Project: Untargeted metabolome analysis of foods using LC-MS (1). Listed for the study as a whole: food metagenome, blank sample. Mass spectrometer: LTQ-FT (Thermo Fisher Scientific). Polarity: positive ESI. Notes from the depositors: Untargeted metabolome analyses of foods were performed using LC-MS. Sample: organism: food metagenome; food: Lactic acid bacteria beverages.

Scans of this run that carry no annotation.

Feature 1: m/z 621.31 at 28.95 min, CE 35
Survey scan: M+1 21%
strong (>30%): 417.364 459.354 490.331 508.303 585.477 587.620 603.326 611.591
medium (5-30%): 225.147 346.321 356.207 398.214 402.345 441.453 448.247 466.450 506.672 526.325 530.795 535.231 544.486 549.360 550.462 552.025 562.352 566.483 567.561 568.413 582.942 584.871 586.376 598.260 604.397 607.153 609.291 612.246

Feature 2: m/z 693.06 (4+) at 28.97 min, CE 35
strong (>30%): 672.708 684.105 835.239 863.100 868.892
medium (5-30%): 451.344 647.503 652.054 668.361 677.374 678.277 679.655 680.426 684.779 769.004 773.780 800.913 829.202 829.956 847.970 854.120 857.053 1077.414 1941.407 1962.838 1965.606 1976.811 1997.610
weak (<5%): 656.538 767.619 801.595 874.843 1890.771 1966.830

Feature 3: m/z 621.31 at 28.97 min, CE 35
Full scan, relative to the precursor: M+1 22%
strong (>30%): 417.322 459.411 585.393 607.231
medium (5-30%): 356.253 398.269 441.353 448.444 466.402 490.338 508.430 526.429 550.070 554.625 559.164 567.006 568.399 580.154 583.036 586.481 587.515 602.928 603.590 604.391 608.152
weak (<5%): 225.118 563.237 578.537 598.679

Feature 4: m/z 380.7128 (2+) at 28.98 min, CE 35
strong (>30%): 363.058 371.699 668.435
medium (5-30%): 334.666 518.340 613.461
weak (<5%): 614.471

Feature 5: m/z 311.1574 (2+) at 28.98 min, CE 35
strong (>30%): 254.238 284.106 293.029 302.089

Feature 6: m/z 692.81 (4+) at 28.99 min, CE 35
strong (>30%): 1825.948 1962.997 1978.729 1979.460
medium (5-30%): 668.501 673.323 677.082 684.542 726.402 801.491 835.102 862.972 868.741 874.684 1850.375 1907.960 1932.480 1935.627 1938.965 1956.649 1964.034 1976.722 1980.459 1981.639 1985.283 1992.403 1995.174
weak (<5%): 622.206 819.554 1818.082 1853.254 1973.433 1998.927

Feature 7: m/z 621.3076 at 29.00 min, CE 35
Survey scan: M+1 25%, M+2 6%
strong (>30%): 417.416 459.402 585.380 603.526
medium (5-30%): 356.187 398.403 400.405 441.369 448.434 466.336 490.405 508.342 526.280 559.264 566.495 567.373 568.448 583.037 586.400 587.495 602.817 607.201 608.089
weak (<5%): 550.073 554.955 611.809

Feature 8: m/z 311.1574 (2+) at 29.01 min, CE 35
strong (>30%): 254.147 284.059 293.021 302.118

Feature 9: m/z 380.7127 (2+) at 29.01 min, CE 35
strong (>30%): 363.117 371.754 668.417
medium (5-30%): 303.159 320.652 440.296 518.462 613.409
weak (<5%): 147.063 334.575

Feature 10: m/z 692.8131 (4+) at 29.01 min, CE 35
strong (>30%): 672.834 677.463 684.268 835.072 863.046 868.685 869.476 1942.330 1947.965 1984.540 1992.887 1996.379
medium (5-30%): 642.934 656.237 668.195 673.628 679.579 685.005 763.352 767.926 768.819 769.632 773.884 801.032 830.074 835.920 853.980 854.799 863.833 874.963 1076.991 1923.100 1949.080 1953.432 1957.595 1969.375

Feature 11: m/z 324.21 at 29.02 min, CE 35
strong (>30%): 268.183
medium (5-30%): 212.008

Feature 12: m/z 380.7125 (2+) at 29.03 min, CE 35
strong (>30%): 363.110 371.711 668.462
medium (5-30%): 334.631 518.443 613.252
weak (<5%): 614.514

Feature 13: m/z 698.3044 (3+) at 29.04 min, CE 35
strong (>30%): 815.216 1926.171 1943.011 1979.063 1980.636
medium (5-30%): 465.307 686.566 687.230 914.221 943.511 964.967 1809.526 1831.257 1869.253 1875.347 1878.691 1880.639 1895.403 1926.910 1948.153 1950.555 1953.032 1956.970 1959.675 1975.461 1977.082 1979.891 1983.736 1989.316 1992.725 1993.828 1995.097 1996.533 1997.625 1999.068
weak (<5%): 1920.841

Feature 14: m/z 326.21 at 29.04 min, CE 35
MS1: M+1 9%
strong (>30%): 211.047 213.150
medium (5-30%): 183.078 308.029

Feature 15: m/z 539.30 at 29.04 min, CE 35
strong (>30%): 478.046 506.407 525.780 530.268
medium (5-30%): 246.026 416.492 446.404 453.229 467.013 472.707 478.709 479.457 485.107 485.882 491.393 494.967 497.555 501.823 503.135 504.529 507.140 508.860 512.001 518.581 520.985 521.862 526.551 527.393
weak (<5%): 456.991 474.448 493.125 531.217

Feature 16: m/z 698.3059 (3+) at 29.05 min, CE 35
strong (>30%): 686.710 814.890 1902.792 1933.820 1960.362 1984.115 1998.720
medium (5-30%): 465.222 678.080 751.075 763.831 815.525 854.146 914.292 955.955 964.686 1930.075 1944.423 1954.929 1962.254 1966.911 1968.326 1970.749 1974.858 1985.949 1987.816 1993.402 1994.592
weak (<5%): 681.021 863.607 1844.854

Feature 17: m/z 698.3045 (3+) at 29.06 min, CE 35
strong (>30%): 686.637 815.208 964.706 1939.284 1979.016 1981.362
medium (5-30%): 465.423 687.345 751.178 816.128 863.208 914.646 955.742 965.669 973.342 1660.009 1895.823 1901.295 1903.788 1906.307 1908.411 1911.775 1915.672 1921.391 1922.841 1953.959 1954.724 1955.747 1956.632 1960.306 1971.059 1973.267 1976.333 1988.671 1992.681 1999.782

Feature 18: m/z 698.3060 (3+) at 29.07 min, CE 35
strong (>30%): 686.593 815.134 914.209 964.537 1903.348 1920.315 1968.188 1992.627 1997.432
medium (5-30%): 447.217 465.318 637.555 680.214 751.190 863.301 905.388 955.948 965.159 1574.556 1891.779 1895.546 1900.366 1926.022 1933.313 1934.635 1960.087 1970.393 1986.984 1988.612 1990.018 1991.571 1993.532 1998.050 1999.591
weak (<5%): 758.065 854.239

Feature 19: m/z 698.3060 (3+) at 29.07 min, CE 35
strong (>30%): 686.648 687.339 815.187 914.265 964.811
medium (5-30%): 447.238 465.184 637.245 643.526 677.813 680.570 681.367 751.199 806.213 815.964 816.576 855.162 863.032 863.887 915.262 955.809 965.745 1884.762 1917.556 1952.591 1975.977 1980.493 1982.225 1986.610 1992.800 1996.206
weak (<5%): 671.347 741.678 854.236

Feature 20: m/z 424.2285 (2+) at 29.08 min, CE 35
strong (>30%): 415.362 647.415
medium (5-30%): 173.123 200.957 715.470

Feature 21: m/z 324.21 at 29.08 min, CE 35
strong (>30%): 268.137
weak (<5%): 301.189

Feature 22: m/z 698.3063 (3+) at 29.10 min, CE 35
strong (>30%): 1971.867 1987.293 1988.232 1991.419
medium (5-30%): 465.359 686.412 687.057 814.840 815.697 914.069 964.617 965.675 1846.559 1885.293 1908.731 1947.422 1948.171 1957.141 1958.760 1964.276 1967.146 1973.275 1985.191 1989.092 1998.416
weak (<5%): 905.057 1844.305 1894.535 1962.298 1993.390

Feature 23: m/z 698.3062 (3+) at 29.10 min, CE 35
strong (>30%): 686.612 815.013 815.653 914.238 964.504 1992.601 1998.286
medium (5-30%): 447.183 465.277 637.704 677.794 680.398 751.160 854.068 863.269 955.732 965.168 1880.117 1927.861 1939.806 1955.909 1960.622 1961.421 1979.005 1988.188 1993.481 1994.263 1998.938
weak (<5%): 671.926 757.999 806.682 1967.492

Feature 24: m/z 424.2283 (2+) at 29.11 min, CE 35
strong (>30%): 415.284 647.438
medium (5-30%): 173.099 201.033 415.927 648.467 715.532
weak (<5%): 546.551

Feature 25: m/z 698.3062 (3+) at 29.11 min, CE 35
strong (>30%): 686.749 815.233 964.783
medium (5-30%): 447.294 465.295 637.872 643.314 677.844 681.269 687.568 750.801 806.639 816.183 855.279 863.216 914.198 915.040 955.794 956.788 965.752 1851.672 1889.037 1914.496 1915.288 1942.588 1947.546 1972.812 1976.092 1984.333 1988.265 1999.180
weak (<5%): 466.390 671.477 757.954 1872.943 1945.707

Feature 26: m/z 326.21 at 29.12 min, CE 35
strong (>30%): 211.110 213.088
medium (5-30%): 183.063 269.161
weak (<5%): 270.119

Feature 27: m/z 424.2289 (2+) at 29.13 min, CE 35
strong (>30%): 415.352 647.442
medium (5-30%): 172.972 201.057 406.139 648.545 715.564

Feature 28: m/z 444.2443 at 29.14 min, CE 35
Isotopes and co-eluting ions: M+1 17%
strong (>30%): 244.124

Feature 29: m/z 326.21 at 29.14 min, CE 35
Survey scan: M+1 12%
strong (>30%): 211.086 213.133
medium (5-30%): 183.123

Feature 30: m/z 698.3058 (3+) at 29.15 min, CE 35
strong (>30%): 686.960 815.262 1991.075 1999.598
medium (5-30%): 447.321 465.320 678.696 680.493 685.515 751.354 816.184 854.175 863.668 914.166 915.197 964.477 965.426 1884.958 1905.955 1938.728 1945.254 1946.374 1953.251 1958.506 1974.694 1984.766 1989.071 1990.018 1992.910 1995.746 1996.940
weak (<5%): 677.934 806.580 955.621 1929.657 1975.910
